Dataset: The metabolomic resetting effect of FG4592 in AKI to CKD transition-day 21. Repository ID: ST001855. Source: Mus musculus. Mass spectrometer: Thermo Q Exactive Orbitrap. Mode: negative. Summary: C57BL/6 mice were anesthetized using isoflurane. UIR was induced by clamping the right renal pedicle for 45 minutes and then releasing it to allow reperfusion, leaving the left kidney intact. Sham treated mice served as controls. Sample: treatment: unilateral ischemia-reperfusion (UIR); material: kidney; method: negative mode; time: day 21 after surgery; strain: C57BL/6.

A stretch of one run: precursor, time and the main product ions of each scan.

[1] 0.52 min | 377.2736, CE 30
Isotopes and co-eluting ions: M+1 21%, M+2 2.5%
63.3341:13 63.6042:12 80.6777:13 92.6732:100 95.4807:13 101.3226:15 110.1616:16 115.6316:15 156.2482:15 227.5822:16 304.0504:18

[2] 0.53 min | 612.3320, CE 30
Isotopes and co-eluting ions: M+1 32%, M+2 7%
92.6743:100 281.2301:83 282.0873:94

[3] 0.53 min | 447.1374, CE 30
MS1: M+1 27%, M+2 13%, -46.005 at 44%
52.2033:67 111.0383:100 142.2040:79 179.4669:87 384.9167:99

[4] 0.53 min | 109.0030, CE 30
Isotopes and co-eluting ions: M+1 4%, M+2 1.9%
51.0557:14 82.9399:21 91.9880:16 92.6722:100

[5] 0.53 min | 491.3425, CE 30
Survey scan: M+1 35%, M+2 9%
52.0457:73 53.3631:68 56.2130:65 57.6045:71 67.1048:90 79.9351:76 86.2795:86 94.5020:100 121.5561:87 135.2737:76 176.4286:85 184.5833:76 216.3904:76 234.2467:81

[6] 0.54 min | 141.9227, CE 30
56.4898:93 62.6124:83 62.8650:81 73.6386:100 79.0791:91

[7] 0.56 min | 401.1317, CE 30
57.1919:61 196.8946:74 202.7081:80 269.0351:100

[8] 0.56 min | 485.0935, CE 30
62.5139:61 86.1913:87 131.7522:94 142.6767:99 147.2916:90 204.7220:78 394.2918:100 427.3327:86

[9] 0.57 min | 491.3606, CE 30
52.0374:73 69.9168:63 145.0060:78 173.8148:80 210.0354:100

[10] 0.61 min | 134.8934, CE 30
92.0239:19 92.0490:1 99.9243:1 107.0349:2 107.0488:1 134.8934:100

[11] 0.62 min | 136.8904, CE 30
92.0491:4 93.0331:43 93.0443:7 94.0281:4 99.9242:2 108.0441:1 136.8905:100

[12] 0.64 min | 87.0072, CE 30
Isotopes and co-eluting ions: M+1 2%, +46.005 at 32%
59.0122:5 87.0074:100

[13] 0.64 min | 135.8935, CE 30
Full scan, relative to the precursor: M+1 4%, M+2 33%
65.0127:3 92.0240:100 92.0490:23 93.0272:12 93.0330:58 93.0442:7 94.0283:2 99.9243:10 107.0487:6 108.0442:5 108.0553:2 135.8936:99

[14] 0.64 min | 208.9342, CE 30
53.2457:56 59.5961:56 140.0826:71 140.2945:71 163.0594:100 197.6491:69

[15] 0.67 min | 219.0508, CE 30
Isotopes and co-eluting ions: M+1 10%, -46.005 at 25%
88.0386:34 93.0334:14 118.9490:13 154.9461:33 172.9572:100 192.0826:15

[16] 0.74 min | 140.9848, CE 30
54.0267:6 54.0605:6 69.0327:9 70.0278:6 85.0277:9 96.0071:37 96.0437:28 97.0279:9 97.9297:10 98.0232:100 98.0595:13 99.9244:6 100.0387:11 114.8816:8 124.0389:7

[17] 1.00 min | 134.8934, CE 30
65.0127:1 75.0071:1 92.0240:31 92.0490:1 99.9241:2 107.0349:1 107.0488:1 134.8935:100

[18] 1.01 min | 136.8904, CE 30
92.0490:3 93.0332:61 93.0442:9 94.0285:4 108.0442:2 136.8906:100

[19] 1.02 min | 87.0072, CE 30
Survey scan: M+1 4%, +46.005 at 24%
55.9149:2 59.0120:10 59.9838:3 87.0073:100

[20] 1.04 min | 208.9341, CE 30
65.0454:69 124.0387:100 156.0707:65 190.9788:68

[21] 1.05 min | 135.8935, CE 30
65.0129:2 92.0239:100 92.0491:12 93.0271:9 93.0330:44 93.0443:7 99.9241:6 108.0440:9 135.8935:60

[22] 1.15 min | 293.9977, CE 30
111.0074:100 129.0181:3 136.9867:3 137.9901:3 138.9865:5 154.9976:14 198.0087:4 199.0050:8 276.8217:5 293.9977:7

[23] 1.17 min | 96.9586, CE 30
78.9575:1 79.9558:3 96.9586:100

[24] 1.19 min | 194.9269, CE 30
96.9586:100

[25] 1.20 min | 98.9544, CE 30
81.9518:3 98.9544:100

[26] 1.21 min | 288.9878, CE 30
71.0123:3 96.9586:2 96.9682:2 115.0024:3 129.0183:3 159.0098:5 172.0291:13 173.0254:100 174.0288:3

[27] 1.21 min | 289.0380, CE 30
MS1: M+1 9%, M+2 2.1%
71.0123:3 96.9682:4 115.0023:3 129.0180:3 159.0096:7 172.0291:11 173.0254:100 174.0287:3 289.0382:97

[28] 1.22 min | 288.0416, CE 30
71.0123:4 96.9584:2 96.9681:10 99.9245:5 115.0026:3 115.9193:2 129.0181:3 158.0130:3 159.0096:7 172.0292:42 173.0255:100 288.0419:40

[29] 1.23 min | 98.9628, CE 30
81.9517:16 98.9622:100

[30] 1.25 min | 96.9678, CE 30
78.9575:100 79.9558:9

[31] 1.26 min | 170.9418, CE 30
78.9575:100 80.9637:5 88.9688:47 90.9845:7 96.9682:6 127.0750:2 130.0859:2 170.9419:7

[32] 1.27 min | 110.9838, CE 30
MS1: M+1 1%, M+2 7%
78.9575:100 110.9839:6

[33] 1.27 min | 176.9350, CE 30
78.9575:100 158.9244:35 176.9352:49

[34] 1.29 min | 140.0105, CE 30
78.9576:100 140.0107:8

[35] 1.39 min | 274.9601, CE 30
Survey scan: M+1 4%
72.9916:3 78.9174:6 80.9153:100 89.0229:5 103.0023:2 113.0231:7 128.0341:9 136.9903:18 145.0606:4 145.0973:4 175.0242:3 193.0348:15 195.0506:17

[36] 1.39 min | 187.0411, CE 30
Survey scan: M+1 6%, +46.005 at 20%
71.0123:1 114.0234:2 115.0195:18 125.0960:1 187.0413:100

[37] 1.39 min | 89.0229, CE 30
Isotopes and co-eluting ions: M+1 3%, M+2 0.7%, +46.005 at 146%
71.0123:3 87.0073:2 89.0229:100

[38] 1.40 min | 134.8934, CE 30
75.0072:5 92.0239:5 96.9681:1 99.9243:2 134.8935:100

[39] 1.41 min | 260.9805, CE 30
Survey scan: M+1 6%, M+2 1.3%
78.9174:4 80.9153:100

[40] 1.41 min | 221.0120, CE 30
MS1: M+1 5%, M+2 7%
57.0331:1 59.0122:1 71.0122:2 85.0278:1 87.0074:2 89.0231:1 99.0073:1 120.0111:5 124.0061:2 129.0181:7 130.9795:1 134.0270:8 141.0177:1 148.9900:34 149.9909:1 167.0006:2 221.0120:100

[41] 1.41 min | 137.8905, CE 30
93.0331:35 94.0285:15 94.0363:3 99.9240:4 137.8905:100

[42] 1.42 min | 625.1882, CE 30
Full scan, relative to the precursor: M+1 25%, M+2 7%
60.0415:2 78.9573:5 86.0871:3 101.0231:3 119.0336:3 124.0060:6 140.0107:15 174.8939:3 303.0713:3 455.4492:3 564.1357:13 625.1883:100

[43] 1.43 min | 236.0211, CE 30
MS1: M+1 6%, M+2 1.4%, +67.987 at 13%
89.0230:3 124.0061:100

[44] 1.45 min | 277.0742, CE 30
74.0232:4 112.9840:4 113.0347:3 124.0062:100 126.0021:2 131.0450:14 142.0115:4 145.0608:3

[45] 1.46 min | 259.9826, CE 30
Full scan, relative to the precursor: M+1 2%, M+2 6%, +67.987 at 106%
118.0497:8 124.0061:100 191.9944:7

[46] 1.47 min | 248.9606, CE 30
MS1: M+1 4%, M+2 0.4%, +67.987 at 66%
112.9843:100

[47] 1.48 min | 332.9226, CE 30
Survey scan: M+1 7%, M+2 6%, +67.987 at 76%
112.9843:100 124.0061:4 128.0341:11 196.0221:2

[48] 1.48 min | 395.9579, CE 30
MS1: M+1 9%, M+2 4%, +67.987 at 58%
112.9843:25 118.0495:3 124.0061:100 191.9943:58

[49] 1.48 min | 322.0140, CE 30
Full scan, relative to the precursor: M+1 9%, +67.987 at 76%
102.9555:16 112.9843:17 118.0496:100 119.0529:2 128.0340:3 186.0377:35 186.9392:5

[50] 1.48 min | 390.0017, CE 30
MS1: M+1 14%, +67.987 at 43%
102.9555:21 112.9843:66 118.0497:78 119.0533:2 128.0346:5 170.9435:2 185.9943:4 186.0378:100 186.9392:4 187.0414:3 254.9277:3

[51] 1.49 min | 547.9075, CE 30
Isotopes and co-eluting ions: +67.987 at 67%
102.9553:2 112.9843:100 118.0495:2 124.0061:51 128.0340:4 180.9726:11 186.0380:2 191.9943:96 196.0228:2 218.9487:2 248.9597:2 259.9831:5 276.9083:2

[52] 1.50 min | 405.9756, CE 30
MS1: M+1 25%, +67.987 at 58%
102.9555:30 112.9843:100 118.0496:82 119.0530:2 128.0338:6 170.9442:2 186.0378:83 186.9386:9 254.9257:7

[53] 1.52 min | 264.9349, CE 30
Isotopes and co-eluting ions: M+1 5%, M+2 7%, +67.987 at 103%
112.9843:100

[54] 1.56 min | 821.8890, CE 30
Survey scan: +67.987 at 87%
73.8831:3 112.9843:100 180.9725:36 218.9502:4 238.8208:3 248.9604:46 286.9391:16 316.9502:6 332.6736:3 378.0537:3 441.3932:4 565.9366:4 685.1427:4

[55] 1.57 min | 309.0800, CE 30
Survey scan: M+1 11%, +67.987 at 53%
88.0388:4 89.0229:11 104.9524:5 112.9843:56 131.0814:14 139.9832:3 157.0103:3 157.0358:8 173.1035:100 174.1069:3 241.0924:7

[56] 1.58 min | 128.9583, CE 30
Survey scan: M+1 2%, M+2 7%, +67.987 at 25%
88.0390:100

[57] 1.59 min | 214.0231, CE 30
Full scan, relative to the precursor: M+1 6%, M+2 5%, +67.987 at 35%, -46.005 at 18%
88.0389:100 89.0420:2 130.0610:31 145.0971:8 154.0613:2

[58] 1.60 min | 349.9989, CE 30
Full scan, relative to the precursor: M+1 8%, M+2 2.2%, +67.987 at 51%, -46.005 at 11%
88.0389:46 112.0498:5 112.9843:49 128.0335:6 130.0609:89 154.0611:100 156.0270:12 198.0493:29 241.0910:5

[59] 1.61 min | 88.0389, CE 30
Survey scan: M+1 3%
59.0121:4 60.9913:1 71.0122:5 88.0389:100

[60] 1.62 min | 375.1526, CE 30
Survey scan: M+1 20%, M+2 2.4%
154.0611:100 155.0651:4

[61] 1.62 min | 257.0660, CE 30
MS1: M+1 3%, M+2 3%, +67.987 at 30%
101.0226:4 119.0334:6 131.0815:100 145.0968:2 156.0767:11 173.1036:95 174.1070:4 189.0875:3

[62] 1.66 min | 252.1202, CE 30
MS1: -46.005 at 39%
54.9319:50 89.0229:100 91.0019:63 98.0534:54 131.9202:59 166.0558:66 181.0418:64 188.9854:78

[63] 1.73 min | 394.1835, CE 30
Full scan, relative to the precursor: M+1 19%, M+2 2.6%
125.0164:3 131.0812:4 138.9430:2 145.0495:13 146.9306:2 171.0763:3 173.0923:100 200.1684:2
